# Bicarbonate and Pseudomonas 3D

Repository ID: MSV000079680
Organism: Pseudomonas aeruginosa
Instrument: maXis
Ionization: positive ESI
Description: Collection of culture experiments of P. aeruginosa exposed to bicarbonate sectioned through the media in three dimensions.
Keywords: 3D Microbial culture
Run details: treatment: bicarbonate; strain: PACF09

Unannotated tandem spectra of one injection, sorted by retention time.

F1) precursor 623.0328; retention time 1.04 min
(169.0423, 47) (186.8747, 69) (228.9416, 50) (247.0306, 61) (251.2379, 53) (275.0741, 46) (288.0345, 68) (344.9126, 46) (351.9511, 51) (353.9378, 64) (377.9782, 59) (393.9713, 81) (395.9720, 54) (415.9475, 55) (415.9772, 50) (419.6855, 52) (455.9780, 55) (458.0067, 100) (477.9700, 55) (477.9984, 60) (498.0063, 49) (504.4501, 51) (541.0052, 84) (541.6583, 49) (553.1360, 54) (558.0024, 48) (580.7220, 76) (595.8701, 49)

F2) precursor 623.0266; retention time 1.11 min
(186.0901, 55) (219.1062, 50) (221.7949, 46) (265.9853, 44) (266.2545, 43) (289.9233, 60) (302.1425, 46) (329.9550, 50) (331.9483, 43) (336.9554, 35) (351.4179, 100) (363.2840, 36) (364.9339, 35) (371.9620, 43) (405.9101, 47) (413.9794, 35) (416.1622, 36) (447.3533, 35) (467.9633, 38) (472.7917, 50) (475.9782, 38) (540.0081, 54) (540.0724, 50) (555.2836, 55) (558.0212, 45) (562.8081, 40) (610.4171, 42) (623.0323, 50)

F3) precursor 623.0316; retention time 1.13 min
(175.1124, 25) (224.9858, 29) (241.0069, 29) (304.9513, 28) (315.0232, 30) (318.8663, 30) (339.2327, 26) (351.9634, 24) (373.9430, 24) (376.8199, 23) (381.9499, 29) (382.9256, 21) (393.9771, 24) (394.0048, 24) (413.9775, 26) (415.9769, 26) (438.8597, 25) (452.7555, 26) (455.9969, 39) (472.3643, 32) (478.0042, 60) (480.4950, 21) (492.7990, 23) (523.2253, 21) (540.0034, 29) (541.0018, 21) (558.0201, 25) (623.0281, 100)

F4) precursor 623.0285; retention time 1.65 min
(167.0198, 54) (227.9174, 39) (240.0760, 51) (245.9354, 68) (279.1111, 47) (291.9342, 51) (347.0204, 44) (348.1914, 55) (360.3316, 65) (393.9766, 45) (408.8596, 39) (413.9704, 59) (416.9539, 47) (451.9737, 42) (455.9843, 47) (470.4355, 44) (471.8118, 44) (475.9933, 49) (478.0280, 37) (536.7892, 61) (539.4498, 46) (540.0051, 100) (540.9836, 38) (541.0206, 62) (558.0081, 76) (563.2051, 56) (582.3812, 68) (623.0375, 100)

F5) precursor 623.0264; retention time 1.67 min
(123.0102, 52) (249.9009, 36) (263.9926, 62) (289.9576, 36) (291.9600, 41) (324.8398, 44) (338.2379, 36) (357.2292, 39) (361.2340, 31) (393.9648, 41) (413.9599, 27) (413.9890, 28) (415.9805, 43) (416.9784, 29) (418.8720, 50) (450.2133, 39) (468.9063, 31) (475.9943, 69) (476.3651, 40) (477.9977, 47) (478.9847, 34) (501.1080, 36) (504.8437, 30) (540.0007, 100) (541.0255, 30) (548.8767, 42) (558.0409, 36) (603.2739, 26)

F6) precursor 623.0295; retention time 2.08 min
(175.0546, 41) (189.1205, 51) (228.0193, 54) (229.9232, 46) (290.9906, 36) (304.9027, 48) (309.9598, 40) (323.2364, 37) (324.3380, 42) (333.9521, 34) (373.9507, 39) (375.8558, 34) (391.8927, 55) (413.9594, 35) (415.9760, 35) (455.9926, 70) (476.0088, 53) (476.9938, 38) (477.9981, 61) (497.8156, 40) (530.9604, 36) (540.0068, 62) (541.0063, 35) (542.0193, 43) (558.0322, 41) (617.0999, 34) (621.4182, 50) (623.0336, 100)

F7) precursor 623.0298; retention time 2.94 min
(120.0801, 49) (125.9931, 52) (154.9784, 50) (188.1022, 46) (245.9477, 45) (248.7582, 68) (254.9187, 58) (268.1099, 50) (286.1485, 58) (331.9464, 53) (334.9300, 54) (338.2156, 52) (347.7166, 58) (351.8468, 54) (356.9697, 62) (358.2176, 53) (392.0816, 47) (393.9652, 46) (425.0084, 50) (453.2081, 54) (478.0971, 55) (479.6631, 46) (499.0227, 53) (519.2091, 45) (540.0084, 76) (562.3747, 61) (582.0402, 57) (623.0303, 100)

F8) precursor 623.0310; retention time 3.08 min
(120.0845, 34) (173.0642, 38) (213.0873, 31) (233.0869, 39) (247.0652, 35) (252.1211, 32) (283.0402, 37) (289.9440, 39) (331.9575, 36) (333.0086, 34) (339.2146, 34) (350.2679, 33) (366.9460, 42) (368.1158, 44) (393.9631, 32) (433.0041, 38) (441.8132, 37) (444.6841, 32) (457.9731, 32) (477.9923, 63) (486.9042, 46) (491.3795, 44) (496.2118, 34) (510.3340, 35) (512.5907, 33) (540.0122, 100) (558.0218, 35) (623.0385, 65)

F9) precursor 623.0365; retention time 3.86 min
(199.1428, 80) (213.1568, 64) (228.0074, 68) (248.0753, 59) (310.9756, 62) (330.0948, 56) (331.2225, 60) (360.2484, 75) (381.6548, 84) (405.6823, 100) (406.7440, 54) (415.8951, 56) (429.1122, 54) (430.2288, 70) (435.1533, 74) (447.9342, 62) (467.9208, 76) (468.3337, 68) (473.4321, 55) (480.0378, 72) (515.0056, 57) (519.1549, 60) (524.8317, 56) (540.0045, 57) (560.1193, 64) (574.1403, 60) (581.1104, 62) (623.0327, 82)

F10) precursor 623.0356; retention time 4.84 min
(163.0366, 46) (173.0801, 42) (200.9143, 44) (257.1648, 32) (269.0356, 36) (284.1184, 48) (291.9210, 32) (298.2035, 39) (307.1427, 47) (321.9732, 41) (328.9155, 31) (342.9890, 36) (351.9668, 37) (367.8227, 35) (370.0868, 48) (403.0568, 31) (413.9724, 100) (415.9646, 37) (451.7461, 37) (457.9822, 42) (469.3976, 41) (490.2352, 33) (535.0229, 41) (538.3107, 37) (540.0082, 41) (557.9980, 31) (559.0010, 32) (620.9191, 32)

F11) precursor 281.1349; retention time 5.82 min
(96.9368, 12) (104.0556, 12) (117.0586, 14) (120.0888, 13) (123.0762, 13) (128.0515, 12) (130.0322, 12) (136.9328, 14) (147.0669, 11) (154.0608, 12) (154.1110, 11) (159.0677, 12) (161.0449, 11) (162.0529, 12) (166.0668, 12) (167.0697, 12) (174.0566, 14) (175.0609, 17) (183.0623, 29) (184.0770, 45) (196.0751, 100) (197.0807, 15) (198.0913, 13) (208.0825, 12) (209.0862, 24) (210.0904, 72) (224.1029, 24) (224.1250, 14)

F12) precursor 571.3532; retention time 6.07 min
(172.0798, 16) (176.9085, 9) (185.0831, 7) (198.0868, 7) (228.0645, 6) (267.0989, 6) (275.1008, 6) (275.2327, 6) (286.1788, 100) (286.9395, 8) (287.1812, 35) (288.1758, 10) (291.1842, 11) (301.1660, 7) (303.1216, 6) (325.1802, 7) (329.1440, 7) (345.8809, 7) (351.1800, 7) (372.9869, 7) (379.9173, 7) (422.0349, 6) (425.2260, 8) (466.1384, 6) (487.9356, 7) (501.0456, 7) (536.0389, 7) (540.2859, 8)

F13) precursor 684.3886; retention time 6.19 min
(270.1853, 100) (270.2340, 5) (271.1887, 28) (272.2009, 33) (273.2115, 11) (437.1919, 12) (438.1997, 4) (439.2007, 7)

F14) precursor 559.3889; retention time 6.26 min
(56.0021, 10) (86.9435, 8) (220.2729, 9) (243.7329, 9) (270.1848, 26) (272.1987, 94) (273.2025, 27) (273.2338, 9) (278.2247, 8) (280.1244, 9) (282.1508, 9) (286.1818, 8) (288.1956, 100) (288.6925, 12) (289.1621, 8) (289.1964, 22) (290.2008, 12) (293.2035, 8) (294.1761, 10) (307.1940, 8) (331.2764, 7) (350.7064, 9) (386.2268, 8) (401.0924, 11) (415.1205, 7) (424.4058, 8) (429.2763, 7) (557.1821, 8)

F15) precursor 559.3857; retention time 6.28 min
(145.1302, 11) (211.1386, 10) (213.1043, 8) (239.9278, 11) (245.9724, 10) (258.9490, 9) (265.0686, 9) (270.1846, 23) (271.1648, 9) (271.1958, 9) (272.1993, 69) (272.2592, 8) (273.2040, 34) (273.9279, 9) (274.7411, 8) (275.1531, 10) (275.2784, 9) (286.1852, 8) (288.0681, 11) (288.1960, 100) (289.1969, 38) (290.2014, 10) (309.8161, 9) (318.2984, 11) (333.1459, 10) (346.8236, 11) (361.9591, 8) (443.1304, 13)

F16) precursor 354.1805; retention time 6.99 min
(109.1056, 8) (111.0221, 10) (124.0928, 11) (151.1592, 10) (157.0192, 9) (158.9731, 8) (158.9941, 9) (165.0501, 8) (167.1071, 9) (174.9836, 12) (186.0987, 9) (189.1616, 9) (199.1288, 12) (224.0983, 8) (237.0579, 10) (254.1260, 8) (255.1124, 8) (259.2437, 9) (265.2563, 9) (282.2948, 9) (297.1090, 9) (317.1295, 8) (323.1472, 9) (331.1068, 8) (331.2080, 11) (334.2538, 10) (336.3242, 100) (337.3362, 68)

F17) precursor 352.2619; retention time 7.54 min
(92.0582, 10) (93.0890, 12) (97.0465, 11) (99.0482, 12) (112.0634, 12) (139.9994, 11) (159.0652, 61) (172.0744, 66) (172.1345, 12) (173.0738, 18) (173.0935, 13) (186.0905, 22) (196.0720, 14) (197.0917, 10) (198.0939, 18) (214.1153, 14) (223.1026, 10) (225.0426, 11) (225.1291, 13) (229.1915, 11) (230.1646, 18) (231.1321, 10) (248.1975, 12) (254.1356, 12) (254.1618, 19) (305.1563, 12) (332.2653, 12) (352.2619, 100)

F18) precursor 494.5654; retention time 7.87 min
(111.0786, 12) (123.0784, 10) (124.9422, 9) (158.0170, 10) (160.9893, 18) (176.0923, 9) (179.1520, 10) (242.2427, 9) (243.2833, 9) (256.2756, 9) (271.2337, 10) (284.2953, 9) (301.1345, 8) (306.0978, 11) (321.2453, 10) (352.8466, 10) (355.2404, 10) (373.2206, 11) (377.2714, 10) (382.0391, 8) (392.0933, 9) (403.8185, 9) (425.3403, 14) (435.2152, 12) (459.4584, 9) (460.9893, 10) (477.8319, 11) (494.5658, 100)

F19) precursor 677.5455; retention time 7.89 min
(135.1176, 10) (138.0563, 14) (188.0886, 11) (242.1871, 10) (275.1137, 11) (277.2278, 10) (304.2571, 34) (323.2650, 15) (325.2874, 15) (327.2262, 9) (337.1891, 9) (348.2507, 34) (349.2263, 19) (350.2657, 100) (351.2045, 10) (351.2704, 20) (363.2690, 11) (377.2576, 10) (379.2016, 9) (379.2624, 12) (404.2821, 11) (404.3140, 9) (421.2263, 10) (427.3063, 10) (430.2575, 10) (458.7941, 10) (577.3069, 10) (665.6036, 10)

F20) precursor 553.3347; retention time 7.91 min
(89.0563, 11) (109.0994, 16) (138.1358, 11) (142.9619, 14) (150.0738, 13) (166.0861, 14) (169.0434, 17) (173.0172, 11) (193.1604, 11) (211.1293, 42) (245.0323, 11) (252.1022, 16) (264.0862, 15) (268.1980, 11) (286.3034, 12) (297.0818, 11) (303.2321, 12) (311.3159, 12) (322.2462, 16) (340.1819, 12) (357.1892, 56) (357.2855, 14) (359.1970, 17) (360.3014, 13) (407.2783, 52) (444.8392, 11) (550.6281, 15) (553.3312, 100)

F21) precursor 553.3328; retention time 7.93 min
(109.0973, 9) (113.1031, 10) (127.0776, 9) (128.0452, 9) (154.1332, 10) (164.9326, 13) (169.0450, 9) (197.9468, 10) (211.1293, 76) (212.1342, 11) (219.1353, 10) (255.0806, 10) (256.1230, 10) (258.2704, 9) (280.0615, 10) (287.1952, 10) (294.0810, 12) (319.1859, 12) (321.2169, 11) (321.2596, 12) (357.1867, 38) (399.1070, 9) (407.2777, 43) (408.2887, 14) (409.2766, 9) (481.2752, 11) (524.2033, 10) (553.3345, 100)

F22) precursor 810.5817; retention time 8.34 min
(104.1064, 12) (121.0711, 11) (125.0023, 13) (142.9428, 10) (146.9850, 11) (149.0260, 9) (180.1833, 10) (184.0733, 100) (185.0755, 20) (207.9995, 15) (224.0120, 9) (246.0663, 10) (270.3050, 10) (287.2425, 9) (386.2001, 10) (428.2809, 9) (485.2870, 9) (524.3765, 16) (536.5082, 11) (603.5226, 12) (605.5397, 10) (608.0284, 11) (625.5072, 12) (627.5483, 9) (689.3300, 11) (795.6780, 10) (799.4954, 9) (810.5883, 30)

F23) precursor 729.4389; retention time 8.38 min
(126.9189, 10) (150.1008, 8) (184.0711, 98) (185.0618, 8) (200.1741, 8) (263.2314, 8) (279.1948, 8) (287.0007, 8) (301.1355, 8) (315.1071, 19) (334.1238, 9) (337.2682, 11) (351.2813, 10) (357.2299, 11) (361.2650, 15) (373.2625, 8) (376.2540, 8) (377.2582, 13) (378.3350, 10) (385.2524, 8) (392.2875, 8) (399.2512, 8) (403.2767, 12) (437.3173, 9) (449.7672, 10) (532.2762, 9) (634.4653, 10) (729.4449, 100)

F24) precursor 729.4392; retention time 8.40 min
(98.9871, 9) (124.0841, 7) (181.1589, 6) (184.0740, 100) (192.1151, 7) (200.1740, 7) (234.1081, 7) (239.1616, 9) (295.3170, 7) (315.1048, 20) (317.1117, 7) (365.0300, 8) (373.2754, 7) (375.2918, 8) (377.2748, 7) (378.3369, 18) (379.1859, 7) (379.3255, 8) (386.6658, 7) (391.2800, 7) (421.2273, 10) (437.3233, 20) (447.3253, 10) (506.0823, 7) (578.3118, 7) (591.5185, 7) (633.4661, 11) (729.4413, 55)

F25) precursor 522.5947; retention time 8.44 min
(83.0207, 11) (111.0620, 10) (117.0953, 10) (135.1155, 9) (148.9679, 10) (173.0304, 8) (177.1149, 12) (184.0705, 8) (198.1569, 9) (222.1330, 9) (256.2697, 8) (265.2926, 13) (270.3118, 23) (281.1241, 8) (282.2838, 9) (293.2367, 10) (333.2773, 8) (338.2710, 9) (367.3004, 8) (384.3745, 10) (385.0724, 8) (393.0629, 9) (411.6944, 10) (418.9983, 8) (478.3304, 9) (480.2909, 9) (519.3458, 9) (522.5946, 100)

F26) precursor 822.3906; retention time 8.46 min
(133.0874, 10) (138.0517, 13) (184.0748, 64) (185.0799, 11) (255.1601, 11) (262.8923, 11) (269.0907, 11) (269.1200, 11) (311.3018, 10) (357.1540, 10) (380.3396, 10) (421.2388, 10) (432.7725, 10) (441.2910, 12) (463.2545, 13) (533.6713, 12) (541.4830, 11) (543.0151, 12) (599.9193, 10) (634.5839, 11) (685.6036, 10) (731.3799, 13) (738.1365, 10) (795.5267, 11) (818.7166, 10) (820.3659, 14) (820.4121, 18) (822.3923, 100)

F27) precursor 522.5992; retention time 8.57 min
(118.0847, 8) (124.9957, 7) (133.0853, 8) (167.0482, 8) (184.0732, 8) (192.8209, 7) (195.1178, 9) (197.0811, 8) (203.0640, 10) (220.8727, 7) (235.2041, 7) (240.9918, 7) (264.3093, 9) (265.2603, 8) (269.1431, 8) (270.3150, 13) (286.3171, 7) (295.1835, 9) (313.1742, 7) (364.1719, 8) (381.3351, 9) (385.2362, 8) (411.7065, 8) (503.4961, 7) (507.3661, 8) (507.3974, 9) (520.6240, 9) (522.5975, 100)

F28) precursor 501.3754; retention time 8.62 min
(106.9920, 6) (115.0544, 7) (142.9501, 8) (143.9906, 7) (145.0994, 8) (163.0644, 7) (165.1220, 7) (174.9917, 6) (184.9777, 5) (191.0336, 5) (201.0748, 6) (202.0569, 7) (223.0494, 6) (224.8699, 6) (231.1278, 6) (247.1778, 7) (249.2228, 7) (272.0237, 5) (275.0845, 6) (301.1420, 8) (331.1831, 6) (333.2726, 7) (403.9550, 6) (435.2782, 6) (443.2352, 7) (455.2762, 6) (484.3464, 5) (501.3805, 100)

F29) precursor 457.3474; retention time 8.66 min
(109.1035, 8) (133.0759, 8) (135.9252, 7) (136.0782, 8) (149.0915, 7) (189.0030, 7) (203.0241, 6) (221.1768, 10) (235.1763, 10) (258.0417, 7) (263.2565, 10) (270.0631, 8) (279.2638, 10) (305.1909, 10) (321.1955, 8) (327.7299, 10) (343.2534, 6) (352.3578, 9) (356.2865, 7) (360.1578, 8) (375.1972, 8) (381.4412, 7) (401.1110, 7) (403.2477, 7) (412.8642, 7) (453.7924, 7) (455.3467, 8) (457.3497, 100)

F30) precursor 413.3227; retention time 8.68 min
(70.0006, 13) (96.0873, 11) (109.0993, 11) (123.0784, 14) (124.9978, 11) (125.0922, 12) (126.9857, 13) (132.9910, 11) (137.0910, 21) (142.9475, 11) (142.9974, 13) (147.1199, 12) (167.0325, 14) (172.1057, 11) (179.1069, 12) (181.0541, 13) (181.1584, 12) (184.0675, 11) (197.1254, 11) (253.1414, 11) (261.1546, 11) (261.1899, 13) (288.1999, 12) (298.2681, 13) (310.0193, 12) (363.1895, 11) (410.4846, 12) (413.3217, 100)

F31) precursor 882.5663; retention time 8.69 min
(136.1199, 14) (162.0769, 29) (184.0729, 12) (283.0172, 21) (287.0807, 13) (303.0555, 15) (305.9713, 13) (310.1978, 15) (313.2687, 13) (314.2827, 14) (314.7587, 12) (327.2874, 13) (334.0816, 21) (343.2239, 14) (357.1086, 14) (379.2740, 13) (395.1024, 13) (424.9142, 13) (425.3855, 13) (541.2930, 12) (549.4893, 100) (550.4882, 50) (552.0146, 13) (605.5400, 14) (619.5367, 13) (627.5529, 13) (762.5448, 12) (823.3948, 13)

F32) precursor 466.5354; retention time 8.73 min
(86.1041, 18) (131.0793, 20) (137.0631, 22) (163.0921, 19) (165.0730, 18) (167.0351, 22) (167.9922, 19) (171.0148, 20) (177.1543, 20) (184.0720, 21) (190.0127, 21) (215.1785, 18) (230.1825, 25) (242.2815, 21) (254.2495, 23) (258.2716, 20) (260.1726, 22) (269.0905, 21) (285.2861, 19) (294.3197, 23) (319.2569, 20) (346.9905, 19) (366.1465, 21) (370.3500, 18) (371.1538, 18) (394.8772, 23) (447.2233, 18) (466.5308, 100)

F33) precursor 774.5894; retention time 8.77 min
(89.0583, 16) (111.1144, 18) (133.0856, 15) (171.1373, 15) (177.1148, 30) (179.1151, 13) (184.0721, 100) (195.0076, 16) (204.0907, 17) (211.2416, 13) (299.2890, 19) (317.0838, 13) (344.3116, 13) (365.2803, 13) (369.2993, 21) (419.2868, 13) (421.2601, 16) (435.2201, 13) (451.2600, 15) (479.2826, 14) (492.0851, 14) (631.5610, 14) (679.5851, 13) (757.5729, 23) (757.6215, 16) (758.5740, 14) (772.5837, 16) (774.5994, 14)

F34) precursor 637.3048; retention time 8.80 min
(120.9881, 8) (124.0796, 9) (147.1142, 8) (151.0128, 8) (164.9303, 9) (203.0810, 8) (213.0932, 8) (259.0519, 8) (335.1220, 8) (337.0298, 15) (353.2543, 10) (359.1969, 8) (361.2758, 8) (362.2814, 8) (377.3106, 11) (393.0906, 37) (394.0895, 11) (434.9464, 8) (469.1271, 11) (473.4456, 9) (525.1758, 49) (569.0226, 9) (581.1253, 8) (581.2429, 100) (582.2448, 17) (583.2415, 20) (634.5721, 8) (637.3052, 43)

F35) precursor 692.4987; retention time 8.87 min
(87.0456, 18) (155.1343, 15) (163.1073, 18) (172.1031, 13) (184.0700, 33) (185.0679, 15) (197.0780, 16) (264.2662, 17) (273.0307, 16) (273.1063, 13) (277.2279, 14) (282.2747, 17) (291.2246, 15) (308.6733, 15) (319.1752, 14) (327.1723, 14) (327.2442, 18) (346.2762, 13) (353.1904, 14) (393.2909, 17) (413.3046, 14) (435.3108, 15) (548.4653, 12) (592.5995, 13) (671.5349, 17) (675.6001, 14) (690.5497, 13) (692.5045, 100)

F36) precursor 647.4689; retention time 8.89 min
(91.0653, 8) (109.1015, 11) (165.1166, 9) (185.0588, 9) (212.0440, 9) (212.2380, 10) (232.9747, 8) (249.1787, 9) (264.2684, 12) (282.2779, 13) (286.0681, 8) (298.1208, 10) (301.1384, 8) (306.8638, 9) (317.1687, 8) (319.2132, 8) (333.2735, 8) (351.2657, 8) (367.2279, 8) (390.2971, 9) (393.2637, 8) (429.3061, 9) (465.2676, 8) (529.3088, 8) (641.4126, 8) (643.7001, 9) (644.3055, 8) (647.4692, 100)

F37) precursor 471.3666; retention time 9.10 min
(95.0902, 11) (101.0661, 12) (109.1033, 12) (113.0944, 12) (140.0954, 11) (140.8988, 12) (142.9377, 11) (165.1314, 13) (169.1092, 14) (184.0725, 12) (189.1212, 10) (189.1830, 10) (204.0871, 11) (229.1939, 12) (243.1279, 11) (243.2178, 11) (262.0703, 10) (270.2422, 11) (271.1055, 11) (290.1327, 13) (327.1464, 10) (363.3516, 14) (367.2800, 12) (404.0694, 11) (427.3095, 10) (468.5252, 10) (469.2652, 15) (471.3636, 100)

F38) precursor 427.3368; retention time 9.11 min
(81.0723, 12) (95.0814, 15) (97.0736, 12) (124.9997, 12) (125.0597, 11) (129.0388, 12) (133.9300, 14) (146.0583, 12) (151.0831, 11) (179.1357, 14) (203.0350, 11) (238.1420, 12) (244.0648, 14) (245.0751, 14) (246.9145, 11) (249.2142, 11) (251.0767, 11) (255.1721, 12) (290.0143, 11) (299.0266, 12) (324.3268, 43) (325.3280, 27) (327.2996, 14) (365.3018, 11) (367.3029, 12) (397.6977, 13) (425.3331, 17) (427.3361, 100)

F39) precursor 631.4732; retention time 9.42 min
(94.0773, 13) (95.0864, 12) (124.0859, 13) (140.0650, 11) (143.1138, 12) (160.0816, 11) (163.1148, 10) (165.1086, 15) (173.1032, 12) (187.1546, 10) (192.1282, 11) (199.1510, 12) (228.2052, 12) (233.1776, 10) (250.0922, 11) (259.1428, 14) (264.2708, 11) (273.0994, 11) (275.1794, 12) (293.2053, 11) (294.1694, 12) (321.1899, 11) (345.2040, 11) (351.2077, 11) (389.2447, 12) (466.6613, 16) (495.3347, 11) (631.4752, 100)

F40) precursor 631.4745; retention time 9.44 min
(95.0879, 17) (107.0535, 11) (135.0806, 10) (147.1198, 15) (173.1320, 10) (184.1268, 11) (189.1232, 11) (218.0689, 10) (229.2244, 12) (242.2953, 12) (246.1004, 10) (257.1897, 12) (264.2743, 10) (270.2492, 12) (282.2812, 11) (288.2538, 11) (319.1928, 10) (350.3010, 11) (352.1860, 12) (362.1938, 10) (387.2865, 11) (394.9995, 15) (403.3233, 10) (411.3951, 11) (416.1745, 11) (537.4335, 10) (629.4432, 10) (631.4733, 100)

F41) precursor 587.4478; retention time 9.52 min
(119.0844, 9) (139.0997, 9) (147.0064, 10) (149.0961, 12) (165.0933, 10) (179.0322, 9) (188.1075, 10) (189.1449, 9) (205.0796, 11) (209.1934, 11) (217.0923, 9) (227.2123, 10) (247.2272, 11) (252.1616, 9) (261.1671, 17) (267.0106, 9) (278.1550, 9) (291.1802, 15) (293.2121, 8) (298.0927, 10) (405.0453, 9) (413.2879, 9) (439.2007, 13) (450.1491, 9) (464.2296, 10) (483.1385, 12) (584.4620, 9) (587.4458, 100)

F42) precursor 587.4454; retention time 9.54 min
(135.1104, 11) (152.0817, 10) (184.1643, 10) (193.0466, 11) (203.1313, 12) (210.1835, 11) (223.1407, 9) (233.0681, 11) (239.1461, 10) (249.1215, 9) (260.1543, 10) (261.1772, 11) (265.1202, 11) (299.2812, 10) (308.1770, 10) (314.2258, 11) (343.2233, 12) (412.2699, 10) (417.2654, 12) (470.2920, 10) (475.8996, 11) (537.9029, 16) (541.3938, 11) (542.4952, 10) (567.3199, 12) (582.3125, 12) (585.4357, 14) (587.4445, 100)

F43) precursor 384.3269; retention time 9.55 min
(81.0759, 10) (85.1017, 9) (97.1010, 10) (112.0694, 9) (113.0691, 11) (135.1157, 10) (159.0658, 13) (159.1167, 14) (171.0041, 9) (172.0741, 12) (173.0873, 9) (179.1465, 12) (182.0153, 9) (186.1116, 9) (189.1554, 9) (245.1997, 9) (261.2666, 11) (264.2664, 9) (267.1339, 11) (275.2056, 10) (282.2374, 16) (298.2195, 9) (324.1514, 10) (324.3182, 9) (326.2411, 8) (373.8655, 11) (382.3647, 9) (384.3290, 100)

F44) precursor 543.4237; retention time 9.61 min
(85.0706, 9) (85.9990, 9) (131.0929, 8) (165.0959, 9) (178.1132, 8) (184.0674, 8) (202.1271, 8) (219.1386, 7) (220.1128, 9) (224.0564, 7) (229.1311, 10) (243.1035, 7) (243.9814, 8) (260.1724, 9) (263.1918, 7) (265.1755, 9) (288.2065, 7) (302.1494, 7) (319.2212, 7) (320.1381, 8) (398.4042, 7) (407.2850, 9) (429.3136, 8) (481.5235, 9) (483.3179, 9) (499.4799, 7) (540.5536, 7) (543.4207, 100)

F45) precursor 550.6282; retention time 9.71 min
(97.1010, 10) (101.0680, 12) (115.9619, 12) (139.0808, 10) (163.0739, 10) (165.1186, 16) (183.9700, 10) (184.0751, 12) (196.0797, 11) (196.1104, 10) (199.1759, 11) (212.1590, 11) (295.1652, 10) (300.3513, 10) (314.1304, 10) (336.3785, 11) (340.3017, 11) (361.3574, 10) (371.2141, 10) (389.3107, 12) (430.9906, 13) (441.2562, 11) (441.3188, 10) (478.3393, 13) (487.4638, 12) (503.3290, 10) (505.1188, 13) (550.6266, 100)

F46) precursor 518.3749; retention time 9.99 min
(102.1123, 13) (130.1662, 11) (131.9754, 13) (137.0843, 12) (179.1736, 12) (231.1338, 14) (249.0659, 19) (258.2655, 11) (270.3177, 16) (276.3188, 13) (305.1309, 39) (321.1567, 14) (322.3512, 13) (361.1359, 11) (361.1940, 100) (362.1941, 17) (362.2033, 23) (413.2930, 11) (417.2557, 65) (418.2521, 14) (418.3759, 13) (419.2731, 17) (428.3882, 18) (473.3208, 24) (475.3765, 11) (512.1141, 15) (515.3875, 12) (516.3986, 11)

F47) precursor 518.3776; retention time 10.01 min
(88.0761, 36) (95.0905, 46) (123.0454, 35) (124.0851, 62) (135.1177, 30) (145.1042, 31) (147.1152, 38) (172.1111, 33) (203.1517, 32) (215.1116, 32) (241.2417, 35) (249.0658, 41) (260.1856, 37) (279.1909, 36) (293.2025, 32) (305.1250, 53) (322.3368, 36) (361.1876, 100) (361.2294, 33) (417.2567, 42) (418.2596, 35) (473.3243, 35) (476.0310, 32) (477.5327, 33) (479.3545, 35) (515.5518, 32) (516.3646, 31) (518.3765, 51)

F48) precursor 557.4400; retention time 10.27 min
(111.0809, 14) (113.0653, 12) (125.0802, 14) (149.0238, 11) (165.1346, 15) (171.0619, 13) (227.0961, 13) (259.8846, 13) (260.1582, 16) (270.3151, 10) (287.1350, 12) (288.2105, 10) (292.0194, 14) (301.1351, 10) (303.1426, 11) (373.1523, 10) (391.2837, 11) (410.3404, 13) (477.3882, 12) (491.4153, 14) (509.5580, 11) (517.3818, 12) (554.5077, 15) (554.5920, 12) (554.6481, 10) (555.4301, 15) (555.5660, 12) (557.4432, 100)

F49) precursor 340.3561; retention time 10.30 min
(76.0031, 6) (86.0929, 6) (88.0752, 14) (97.0639, 7) (97.1011, 7) (103.0602, 8) (108.9124, 6) (109.0639, 6) (114.0902, 6) (120.0799, 6) (137.1011, 7) (142.8380, 6) (146.0848, 6) (147.9527, 8) (149.1325, 6) (153.1253, 7) (155.0648, 7) (161.0976, 7) (172.1342, 7) (175.0636, 18) (182.1145, 6) (191.1787, 6) (199.1088, 6) (214.0948, 7) (228.2411, 6) (284.2945, 12) (296.3004, 12) (340.3570, 100)

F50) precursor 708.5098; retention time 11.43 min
(160.0751, 7) (177.1054, 6) (272.1708, 7) (291.2178, 7) (313.2827, 8) (325.2694, 7) (329.2141, 7) (371.2456, 7) (421.2303, 7) (439.2042, 8) (470.3618, 7) (477.3194, 8) (495.2582, 20) (496.2635, 12) (551.3251, 54) (552.3344, 29) (553.3287, 10) (564.5057, 22) (607.3906, 72) (608.4031, 17) (608.5851, 8) (609.4033, 6) (661.0370, 7) (663.4557, 100) (664.3119, 7) (664.4564, 44) (665.4717, 16) (706.4639, 8)

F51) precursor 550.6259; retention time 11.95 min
(77.0360, 11) (95.0574, 10) (106.0849, 8) (107.9645, 9) (146.9102, 10) (181.1691, 8) (184.9855, 10) (198.9968, 10) (213.9293, 9) (214.1998, 11) (216.1505, 9) (221.0023, 10) (242.9362, 9) (243.0973, 9) (246.0224, 8) (265.2112, 10) (270.2491, 9) (270.3112, 9) (285.2832, 9) (307.0235, 9) (310.3412, 9) (379.2450, 9) (385.1692, 9) (437.6860, 9) (492.4856, 9) (492.5486, 11) (548.5592, 10) (550.6237, 100)
